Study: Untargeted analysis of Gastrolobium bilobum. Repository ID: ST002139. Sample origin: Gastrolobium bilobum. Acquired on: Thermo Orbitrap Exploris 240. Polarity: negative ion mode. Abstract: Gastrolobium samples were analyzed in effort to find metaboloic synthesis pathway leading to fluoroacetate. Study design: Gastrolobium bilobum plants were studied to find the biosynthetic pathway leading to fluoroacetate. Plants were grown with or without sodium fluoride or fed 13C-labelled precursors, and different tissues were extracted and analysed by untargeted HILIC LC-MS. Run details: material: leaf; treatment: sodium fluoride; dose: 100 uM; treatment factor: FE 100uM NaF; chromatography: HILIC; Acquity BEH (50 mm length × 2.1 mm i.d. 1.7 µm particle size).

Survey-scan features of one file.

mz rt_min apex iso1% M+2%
145.950 0.29 6.6e4 - -
189.932 0.29 1.1e5 - -
417.140 0.29 7.0e4 - -
434.130 0.29 6.3e4 - -
88.004 0.29 6.2e4 - -
210.867 0.29 5.3e4 - -
258.916 0.30 1.5e5 - -
180.900 0.30 1.4e5 - -
267.120 0.30 1.1e5 - -
172.868 0.30 5.5e4 - -
100.934 0.30 5.2e5 - -
71.014 0.30 1.5e5 - -
329.124 0.30 6.6e4 - -
204.124 0.30 5.8e4 - -
346.114 0.30 5.7e4 - -
199.981 0.30 1.2e5 - -
175.981 0.30 7.6e4 - -
237.077 0.30 6.8e4 - -
267.953 0.31 5.6e4 - -
188.942 0.31 5.5e4 - -
215.877 0.31 5.3e4 - -
394.056 0.31 2.1e5 - -
273.891 0.31 5.2e4 - -
213.879 0.31 1.3e5 - -
118.924 0.31 7.3e4 - -
232.931 0.32 5.5e5 18 -
289.104 0.32 1.1e5 - -
343.213 0.32 2.7e5 26 -
134.895 0.32 2.3e5 - -
184.062 0.32 1.8e5 - -
115.921 0.32 8.9e4 - -
335.891 0.32 5.8e4 - -
116.929 0.32 2.3e5 - -
101.934 0.32 1.8e5 - -
142.929 0.32 9.2e4 - -
153.869 0.32 6.8e4 - -
145.924 0.32 2.2e5 - -
129.936 0.32 1.9e5 - -
287.023 0.32 9.3e4 - -
98.939 0.32 8.7e4 - -
236.953 0.32 5.3e4 - -
173.926 0.33 3.9e5 - -
254.052 0.33 1.0e5 - -
102.949 0.33 6.8e4 - -
101.941 0.33 6.2e4 - -
194.906 0.33 1.6e5 - -
237.062 0.33 1.5e5 - -
227.033 0.33 9.5e4 - -
373.114 0.33 6.9e4 - -
136.892 0.33 6.1e4 - -
187.942 0.33 5.3e5 - -
289.072 0.33 4.4e5 19 -
157.051 0.33 2.6e5 - -
352.068 0.33 2.2e5 15 -
335.077 0.33 2.0e5 18 -
233.930 0.33 1.4e5 17 -
390.104 0.33 1.2e5 - -
168.991 0.33 1.1e5 - -
208.986 0.33 8.3e4 - -
177.903 0.33 7.7e4 - -
176.065 0.33 7.0e4 - -
339.200 0.33 5.8e4 - -
247.007 0.34 2.1e5 - -
299.090 0.34 1.8e5 14 41
196.010 0.34 1.5e5 - -
297.138 0.34 6.0e4 - -
57.976 0.34 5.6e4 - -
326.109 0.34 5.5e5 - -
361.089 0.34 1.2e5 - -
325.049 0.34 8.7e4 - -
293.176 0.34 5.1e4 - -
325.184 0.34 1.6e5 21 -
377.106 0.34 8.4e4 - -
309.119 0.34 4.7e5 13 -
117.056 0.34 4.1e5 7 -
199.978 0.34 1.6e5 - -
137.036 0.35 3.2e5 - -
311.169 0.35 2.1e5 24 -
447.093 0.35 1.6e5 31 -
216.981 0.35 1.1e5 - -
327.113 0.35 7.5e4 - -
181.014 0.35 7.4e4 - -
164.035 0.35 6.2e4 - -
229.937 0.35 2.7e5 7 -
197.963 0.35 1.5e5 - -
297.153 0.35 1.1e5 22 -
173.082 0.35 4.2e5 12 -
319.028 0.35 8.8e4 - -
308.092 0.36 1.7e5 15 -
167.837 0.36 1.0e5 - -
241.012 0.36 8.8e4 - -
340.118 0.36 7.1e4 - -
251.979 0.36 6.9e4 - -
227.056 0.36 6.0e4 - -
97.066 0.36 5.3e4 - -
510.089 0.36 5.2e4 - -
415.197 0.36 3.9e5 23 -
228.994 0.36 3.4e5 - -
268.031 0.36 1.8e5 - -
169.834 0.36 1.2e5 - -
483.185 0.36 6.8e4 - -
204.030 0.36 7.4e4 - -
349.867 0.36 6.0e4 - -
405.169 0.36 1.2e5 - -
190.843 0.36 5.9e4 - -
432.187 0.37 5.0e5 21 -
235.997 0.37 5.3e4 - -
502.156 0.37 8.8e4 - -
167.932 0.37 5.6e4 - -
314.013 0.37 1.2e5 - -
171.831 0.37 6.8e4 - -
119.947 0.37 5.8e4 - -
71.014 0.37 2.8e5 - -
435.207 0.37 1.7e5 17 -
439.161 0.37 9.8e4 - -
320.074 0.38 1.8e5 - -
299.919 0.38 9.9e4 - -
217.065 0.38 9.0e4 - -
485.201 0.38 7.9e4 - -
275.906 0.38 7.4e4 - -
257.078 0.38 7.1e4 - -
424.136 0.38 6.9e4 39 -
230.028 0.38 6.0e4 - -
400.228 0.38 7.0e4 - -
421.164 0.38 6.7e4 - -
303.083 0.38 6.0e4 - -
499.180 0.38 5.9e4 - -
469.172 0.38 5.2e4 - -
448.183 0.38 5.3e5 24 -
417.213 0.38 4.9e5 23 -
431.192 0.38 3.2e5 - -
407.184 0.38 1.3e5 - -
82.954 0.38 1.2e5 - -
102.949 0.38 7.8e4 - -
166.051 0.38 6.1e5 11 -
261.023 0.38 1.3e5 - -
183.007 0.38 9.5e4 - -
193.035 0.39 2.5e5 10 -
210.026 0.39 2.1e5 - -
141.868 0.39 7.0e4 - -
199.981 0.39 6.8e4 - -
403.161 0.39 2.6e5 19 -
129.019 0.39 1.2e5 - -
471.149 0.39 5.6e4 - -
346.114 0.40 1.6e5 18 -
185.866 0.40 1.1e5 - -
68.002 0.40 8.7e4 - -
393.132 0.40 8.2e4 - -
257.096 0.40 5.5e4 - -
319.166 0.40 1.3e5 22 -
363.105 0.40 8.9e4 - -
129.976 0.40 1.1e5 - -
488.178 0.40 6.3e4 - -
207.919 0.40 3.3e5 - -
355.076 0.40 1.2e5 - -
277.060 0.40 1.0e5 - -
200.075 0.40 5.2e4 - -
122.894 0.41 5.6e4 - -
255.822 0.41 5.6e5 - -
257.819 0.41 5.6e5 - -
259.816 0.41 2.2e5 - -
213.884 0.41 2.2e5 - -
197.808 0.41 2.2e5 - -
299.866 0.41 1.3e5 - -
196.853 0.41 1.0e5 - -
194.856 0.41 9.6e4 - -
366.857 0.41 8.1e4 - -
249.153 0.41 7.0e4 - -
224.909 0.41 4.9e5 - -
186.898 0.41 2.6e5 - -
168.887 0.41 1.7e5 - -
297.869 0.41 1.3e5 - -
292.896 0.41 1.2e5 - -
199.805 0.41 1.1e5 - -
229.901 0.41 8.2e4 - -
212.885 0.41 4.0e5 - -
382.162 0.41 2.5e5 21 -
222.830 0.41 2.0e5 - -
224.827 0.41 1.9e5 - -
261.893 0.41 1.7e5 - -
326.073 0.41 8.6e4 - -
170.884 0.41 6.6e4 - -
226.824 0.42 7.2e4 - -
188.895 0.42 6.9e4 - -
231.037 0.42 2.7e5 - -
168.041 0.42 2.5e5 - -
426.116 0.42 2.5e5 30 -
363.120 0.42 1.5e5 40 -
250.057 0.42 6.4e4 - -
236.041 0.42 5.2e4 - -
237.036 0.42 1.6e5 - -
425.135 0.42 8.1e4 - -
370.125 0.42 7.0e4 - -
411.118 0.42 6.7e4 - -
194.906 0.42 2.8e5 - -
290.908 0.42 1.1e5 - -
60.475 0.42 7.8e4 - -
347.902 0.42 6.6e4 - -
386.121 0.42 6.0e4 - -
174.041 0.43 1.3e5 - -
